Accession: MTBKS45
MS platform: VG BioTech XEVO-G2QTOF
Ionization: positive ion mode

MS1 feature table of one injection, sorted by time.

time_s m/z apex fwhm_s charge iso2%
206 177.056 3.5e2 1 - -
206 158.004 4.8e2 2 - -
207 343.118 4.9e2 1 - -
207 355.119 5.2e2 3 - -
207 96.962 3.3e2 6 - -
207 432.183 7.6e2 1 - -
207 425.081 5.1e2 2 - -
207 386.126 4.2e2 3 - -
207 386.119 5.7e2 1 - -
207 175.075 5.4e2 1 - -
208 171.995 4.6e2 2 - -
208 404.156 7.4e2 2 1 -
208 175.074 4.0e2 1 - -
208 441.051 3.7e2 1 - -
209 175.077 4.2e2 0 - -
209 203.140 4.0e2 1 - -
209 433.191 5.1e2 1 - -
210 386.119 4.5e2 3 1 -
210 184.987 4.0e2 2 - -
210 182.986 6.3e2 3 - -
210 224.067 8.2e2 1 - -
211 177.053 3.4e2 1 - -
211 182.985 6.9e2 1 - -
211 199.989 3.5e2 1 - -
211 89.507 5.2e2 1 - -
212 311.130 4.5e2 2 - -
212 341.135 3.9e2 1 - -
212 503.195 4.3e2 1 - -
212 113.965 5.7e2 3 - -
212 96.962 3.9e2 1 - -
212 460.312 4.7e2 1 - -
212 227.153 4.6e2 2 - -
212 159.964 4.0e2 1 - -
212 425.158 3.9e2 2 - -
212 225.148 3.8e2 2 - -
212 123.080 3.4e2 1 - -
212 161.133 5.1e2 1 - -
212 409.185 4.6e2 1 - -
212 440.115 5.1e2 1 - -
213 135.117 6.5e2 1 - -
213 163.112 4.6e2 2 - -
213 179.143 4.0e2 1 - -
213 409.189 3.6e2 0 - -
213 159.963 3.9e2 1 - -
213 325.109 3.8e2 2 - -
214 219.061 4.3e2 1 - -
214 219.105 3.4e2 1 - -
214 161.080 5.0e2 3 - -
215 238.074 8.5e2 1 - -
215 219.058 5.0e2 0 - -
215 400.125 4.9e2 2 - -
215 269.060 4.1e2 1 - -
215 533.006 4.0e2 1 - -
215 452.036 4.0e2 1 1 -
215 158.004 6.0e2 2 - -
215 128.951 4.7e2 1 - -
215 177.057 3.3e2 1 - -
216 158.002 4.9e2 1 - -
216 203.142 4.2e2 1 - -
216 199.991 3.8e2 1 - -
216 399.118 7.0e2 1 - -
216 169.978 5.9e2 3 - -
217 207.137 5.0e2 4 - -
217 137.989 3.4e2 1 - -
217 169.979 4.1e2 1 - -
217 111.985 3.5e2 5 - -
218 215.075 3.8e2 2 - -
218 96.962 4.1e2 4 - -
218 191.144 6.8e2 4 - -
218 90.507 3.7e2 1 - -
219 154.991 4.5e2 3 - -
220 209.046 5.9e2 3 - -
221 304.136 3.5e2 1 - -
221 326.059 6.8e2 1 - -
221 159.968 3.4e2 2 - -
221 199.989 4.3e2 5 - -
221 443.301 6.9e2 1 - -
222 163.040 4.0e2 1 - -
222 345.144 4.3e2 2 - -
222 104.035 4.0e2 2 - -
222 173.101 3.5e2 2 - -
222 218.103 6.8e2 1 - -
222 112.019 6.8e2 3 - -
222 169.979 6.1e2 3 - -
222 171.150 3.5e2 3 - -
222 171.992 5.1e2 3 - -
223 218.106 5.0e2 1 - -
223 385.109 4.0e2 1 - -
223 112.021 4.3e2 1 - -
223 385.115 5.0e2 1 - -
224 367.104 6.4e2 2 - -
224 162.053 3.9e2 1 - -
224 325.052 3.7e2 1 - -
224 89.507 5.6e2 2 - -
225 236.186 3.4e2 1 - -
225 290.085 3.7e2 1 - -
225 130.066 3.5e2 3 - -
225 156.968 3.4e2 4 - -
225 417.073 5.4e2 2 1 -
226 109.029 5.2e2 1 - -
226 340.160 6.2e2 2 - -
226 169.981 4.5e2 1 - -
226 361.090 4.5e2 2 - -
226 376.046 4.2e2 2 - -
226 308.111 3.3e2 1 - -
227 308.115 3.5e2 1 - -
227 377.056 3.6e2 1 - -
227 172.097 5.0e2 1 - -
228 96.962 3.8e2 2 - -
228 156.968 3.4e2 2 - -
228 113.965 5.0e2 3 - -
229 159.966 3.8e2 1 - -
229 158.002 4.6e2 1 - -
229 235.181 5.4e2 1 - -
230 207.068 3.8e2 2 - -
230 199.988 5.6e2 1 - -
230 207.066 4.6e2 3 - -
230 219.103 4.1e2 2 - -
230 207.140 4.2e2 2 - -
231 169.978 5.8e2 4 - -
231 171.150 4.8e2 0 - -
231 159.966 4.0e2 1 - -
231 182.960 3.4e2 1 - -
231 96.962 4.4e2 3 - -
231 235.183 3.7e2 3 - -
231 199.988 4.7e2 2 - -
232 89.508 6.7e2 1 - -
232 182.987 6.3e2 2 - -
232 159.964 3.8e2 2 - -
233 154.990 4.0e2 3 - -
233 184.983 4.0e2 1 - -
233 171.150 3.5e2 1 - -
233 113.966 4.4e2 1 - -
234 171.149 4.5e2 1 - -
234 111.987 3.4e2 1 - -
235 207.066 3.9e2 1 - -
235 158.004 6.5e2 5 - -
236 111.986 3.4e2 1 - -
237 96.962 3.4e2 3 - -
237 207.068 4.6e2 2 - -
237 171.994 6.4e2 1 - -
237 98.512 3.4e2 1 - -
238 199.989 5.4e2 4 - -
239 182.082 4.4e2 2 - -
239 159.961 3.6e2 0 - -
239 154.992 4.7e2 2 - -
239 158.007 3.8e2 0 - -
240 159.965 3.9e2 1 - -
241 147.046 4.2e2 2 - -
241 311.126 4.8e2 2 - -
241 311.131 4.2e2 1 - -
241 209.156 4.2e2 1 - -
241 358.142 4.2e2 1 - -
241 503.193 4.2e2 2 - -
242 158.004 5.5e2 1 - -
242 96.962 4.6e2 4 - -
242 503.197 3.7e2 1 - -
242 113.965 4.4e2 3 - -
243 90.504 4.1e2 1 - -
243 182.082 5.1e2 1 - -
243 360.158 3.8e2 2 - -
243 159.964 3.6e2 1 - -
243 89.504 4.1e2 1 - -
244 184.987 3.4e2 2 - -
244 154.991 4.9e2 1 - -
244 89.509 5.4e2 1 - -
244 207.066 5.4e2 0 - -
244 220.108 3.4e2 2 - -
244 199.990 4.5e2 3 - -
245 171.997 4.2e2 1 - -
245 219.104 6.6e2 1 - -
245 147.045 5.2e2 2 - -
245 195.151 3.8e2 1 1 -
245 397.165 3.4e2 1 - -
246 207.066 4.0e2 2 1 -
246 156.967 3.4e2 1 - -
247 147.041 3.6e2 1 - -
247 325.108 4.3e2 1 - -
247 207.137 3.4e2 1 - -
247 155.109 3.5e2 3 - -
247 325.104 4.1e2 1 1 -
248 175.149 7.6e2 1 - -
248 137.989 3.9e2 1 - -
248 171.994 6.9e2 2 - -
248 219.102 4.9e2 2 - -
249 154.992 4.9e2 6 - -
249 191.143 4.1e2 2 - -
249 209.083 3.3e2 0 - -
249 130.066 4.6e2 1 - -
249 182.986 7.0e2 7 - -
249 337.108 4.2e2 1 - -
250 337.112 3.9e2 1 - -
250 201.057 3.9e2 2 - -
250 209.156 3.7e2 0 - -
250 512.218 3.5e2 2 - -
250 159.964 3.7e2 2 - -
250 111.987 3.4e2 2 - -
251 169.978 5.8e2 4 - -
251 489.145 3.7e2 2 - -
251 184.984 3.5e2 2 - -
251 432.264 3.4e2 2 - -
251 130.009 3.4e2 2 - -
252 512.210 5.8e2 3 1 -
252 169.980 4.8e2 1 - -
252 184.988 3.6e2 1 - -
252 183.066 6.0e2 2 - -
252 113.965 5.6e2 3 - -
252 226.079 4.3e2 1 - -
252 356.124 4.2e2 1 - -
253 209.158 5.4e2 1 - -
253 201.056 3.4e2 1 - -
253 326.113 3.8e2 1 - -
253 337.106 3.6e2 2 - -
253 169.978 4.8e2 2 - -
253 156.967 4.7e2 1 - -
253 323.995 6.8e2 1 - -
253 209.049 3.9e2 1 - -
253 177.056 7.9e2 2 - -
253 227.169 5.5e2 1 - -
253 96.962 4.1e2 1 - -
254 356.119 4.6e2 1 - -
254 154.990 3.6e2 2 - -
254 128.953 6.7e2 2 - -
254 183.969 3.7e2 1 - -
254 350.010 8.3e2 2 - -
254 395.007 4.9e2 2 - -
254 575.279 3.6e2 1 - -
254 351.017 3.5e2 1 - -
254 231.978 3.8e2 1 - -
254 229.977 8.1e2 1 - -
254 436.035 6.4e2 1 - -
254 435.022 4.1e2 1 - -
255 326.063 5.4e2 1 - -
255 358.114 4.6e2 1 - -
255 734.089 4.2e2 1 - -
255 364.072 4.2e2 1 - -
255 737.097 4.8e2 3 1 -
255 412.010 3.9e2 1 - -
255 119.050 4.9e2 1 - -
255 700.142 4.7e2 3 2 -
255 731.158 3.5e2 1 - -
255 210.075 3.5e2 1 - -
255 885.216 5.7e2 2 1 22
255 393.085 5.4e2 2 - -
255 865.165 4.0e2 1 - -
255 547.146 8.5e2 1 - -
255 546.131 4.1e2 1 - -
255 682.167 3.6e2 1 - -
255 546.136 6.6e2 2 - -
255 1019.239 5.3e2 1 1 79
255 364.078 4.7e2 2 - -
255 719.126 4.2e2 2 - -
255 206.058 3.9e2 1 - -
255 731.149 5.0e2 2 - -
255 207.325 3.8e2 2 - -
256 369.099 8.0e2 1 1 -
256 531.116 7.0e2 1 - -
256 503.120 6.7e2 3 - -
256 1020.235 5.3e2 1 - -
256 1417.245 4.7e2 1 - -
256 724.214 4.0e2 1 1 -
256 530.100 3.4e2 1 - -
256 696.151 3.3e2 1 - -
256 326.060 7.6e2 3 - -
256 373.081 4.8e2 1 - -
256 682.181 4.6e2 2 - -
256 634.117 3.5e2 1 - -
256 1078.161 3.5e2 0 - -
256 1074.162 7.1e2 4 - -
256 988.209 6.2e2 2 - -
256 119.051 6.0e2 2 - -
256 356.074 4.4e2 1 - -
256 1019.228 6.8e2 2 - -
256 223.061 5.6e2 2 - -
256 885.207 4.5e2 1 1 -
256 386.128 4.2e2 1 - -
256 355.067 7.7e2 3 - -
256 1415.222 5.8e2 1 - -
256 665.139 5.0e2 2 1 -
256 701.140 3.5e2 2 - -
256 194.058 5.3e2 1 - -
256 206.061 4.5e2 2 - -
256 515.110 4.1e2 1 - -
256 531.105 4.0e2 1 - -
256 276.059 3.8e2 2 - -
256 401.125 7.1e2 1 - -
256 317.104 5.0e2 4 - -
256 357.079 3.6e2 2 - -
256 1417.261 3.4e2 1 - -
256 519.142 5.1e2 1 - -
256 678.149 4.0e2 1 - -
256 514.109 8.4e2 3 - -
256 330.111 4.7e2 2 - -
256 736.089 4.6e2 3 - -
257 385.130 6.2e2 3 - -
257 698.194 5.6e2 3 - -
257 1074.144 4.0e2 1 - -
257 171.151 3.7e2 1 - -
257 369.095 7.8e2 1 - -
257 695.147 4.6e2 1 - -
257 1416.231 4.4e2 1 - -
257 387.147 4.2e2 2 - -
257 392.074 4.1e2 1 - -
257 112.017 3.5e2 2 - -
257 704.153 3.7e2 1 - -
257 649.097 5.0e2 1 - -
257 1077.159 4.5e2 1 1 -
257 365.177 4.0e2 1 - -
257 186.957 5.1e2 3 - -
257 177.054 5.2e2 1 - -
257 193.051 4.4e2 0 - -
257 207.140 4.4e2 2 - -
257 194.060 4.0e2 3 - -
257 731.158 3.7e2 1 - -
257 650.137 5.3e2 4 - -
257 335.162 4.1e2 1 - -
257 128.953 4.0e2 1 - -
258 401.124 5.0e2 0 - -
258 351.016 4.2e2 2 - -
258 373.077 4.3e2 3 - -
258 719.121 3.3e2 1 - -
258 703.140 6.0e2 1 - -
258 724.208 4.8e2 2 - -
258 128.951 4.7e2 1 - -
258 385.129 4.5e2 1 - -
258 169.978 4.3e2 1 - -
258 207.040 6.1e2 1 - -
258 724.216 3.5e2 1 - -
258 677.137 3.4e2 1 - -
258 177.057 6.4e2 1 - -
258 96.963 3.6e2 1 - -
259 412.221 4.6e2 1 - -
259 212.094 5.3e2 1 - -
259 435.025 4.1e2 1 - -
259 680.167 4.4e2 1 - -
259 987.195 3.8e2 1 - -
259 736.078 3.7e2 1 - -
259 387.144 3.7e2 1 - -
259 384.123 5.1e2 1 - -
259 736.091 3.8e2 1 - -
259 332.128 4.0e2 1 - -
259 647.066 6.5e2 1 - -
259 119.050 4.1e2 1 - -
259 364.077 3.3e2 1 - -
259 387.150 5.6e2 2 - -
260 158.004 4.6e2 1 - -
260 207.038 5.8e2 2 - -
260 154.991 3.6e2 1 - -
260 1075.165 4.5e2 1 - -
260 545.138 6.3e2 2 - -
260 297.059 4.1e2 1 - -
260 734.081 7.2e2 2 - -
260 395.009 6.8e2 3 - -
260 737.089 5.0e2 2 - -
260 735.094 7.7e2 1 - -
260 183.974 3.4e2 1 - -
260 436.033 6.8e2 4 1 -
260 372.135 3.6e2 1 - -
260 224.067 3.4e2 2 - -
261 159.966 3.5e2 1 - -
261 231.066 6.8e2 3 - -
261 89.507 5.2e2 1 - -
261 113.964 4.6e2 3 - -
261 169.979 4.0e2 2 - -
261 350.012 5.4e2 1 - -
261 355.065 5.0e2 1 - -
262 338.124 3.6e2 1 - -
262 231.978 3.5e2 3 - -
262 231.070 4.6e2 1 - -
262 169.975 3.7e2 1 - -
262 207.140 5.0e2 2 - -
262 435.022 4.0e2 1 - -
262 90.508 3.5e2 1 - -
262 156.969 3.5e2 1 - -
262 391.077 3.4e2 1 - -
262 209.046 5.0e2 2 - -
263 177.055 4.8e2 2 - -
263 275.059 3.4e2 0 - -
263 338.123 5.0e2 1 - -
263 169.979 5.4e2 3 - -
263 335.064 4.3e2 2 - -
263 391.069 4.6e2 2 1 -
264 793.299 3.4e2 2 - -
264 209.073 3.7e2 2 - -
264 177.057 3.3e2 3 - -
264 355.120 5.8e2 2 - -
264 229.977 3.7e2 2 - -
264 158.003 4.7e2 3 - -
264 217.109 4.0e2 1 - -
265 325.111 3.5e2 1 - -
265 391.065 4.1e2 1 - -
265 224.069 7.0e2 2 - -
265 679.144 5.2e2 1 - -
266 182.987 6.6e2 5 - -
266 217.105 4.8e2 1 - -
266 89.508 6.2e2 1 - -
266 331.122 5.8e2 1 - -
266 171.995 4.5e2 2 - -
267 339.071 7.6e2 1 - -
267 331.115 4.2e2 1 - -
